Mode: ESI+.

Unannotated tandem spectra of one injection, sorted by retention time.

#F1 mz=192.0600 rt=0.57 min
[128.0189, 10000];[100.0241, 1536];[146.0294, 1476];[110.0084, 1331];[151.0349, 737];[105.0030, 651];[82.0137, 439];[118.0346, 404]

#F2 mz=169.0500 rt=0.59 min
[128.0189, 10000];[146.0295, 2563];[100.0241, 1691];[110.0084, 981];[118.0347, 866];[105.0031, 737];[151.0349, 627]

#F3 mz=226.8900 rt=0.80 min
[90.9765, 10000];[166.9148, 1714];[158.9642, 1055];[80.9478, 781];[198.9929, 634];[180.9819, 576];[163.0420, 481]

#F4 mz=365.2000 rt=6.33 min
[329.1738, 10000];[347.1826, 8915];[347.1494, 7293];[135.0803, 5407];[100.0755, 5268];[107.0854, 5003];[301.1793, 4994];[329.1373, 4942];[319.1528, 4570];[283.1672, 4370]

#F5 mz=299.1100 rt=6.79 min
[299.1077, 10000];[139.1115, 907];[282.1391, 884];[253.1968, 829];[157.1003, 801];[102.0546, 791];[109.1006, 739];[133.1004, 719];[121.1004, 670];[135.0796, 664]

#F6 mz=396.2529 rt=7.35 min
[249.1638, 10000];[379.1715, 9735];[361.1619, 8382];[82.0651, 8046];[171.1165, 7168];[361.2001, 6693];[315.1562, 5322];[343.1512, 5280];[169.1007, 5268];[93.0696, 5165]

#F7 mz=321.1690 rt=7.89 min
[321.1669, 10000];[303.1579, 2615];[303.1946, 1803];[109.1011, 1770];[257.1527, 1647];[119.0853, 1541];[107.0851, 1522];[275.1635, 1497];[159.1165, 1450];[285.1477, 1421]

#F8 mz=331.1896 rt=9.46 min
[331.1876, 10000];[171.1167, 2336];[313.1781, 2227];[185.1323, 1654];[209.1321, 1499];[255.1375, 1398];[285.1848, 1394];[109.1009, 1154];[271.1686, 1108];[107.0855, 1084]

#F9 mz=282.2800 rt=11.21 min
[111.1169, 10000];[95.0855, 7232];[83.0855, 6900];[97.1009, 5332];[211.1321, 5132];[265.2516, 5065];[121.1007, 4763];[247.2409, 4609];[81.0703, 4290];[135.1169, 4111]
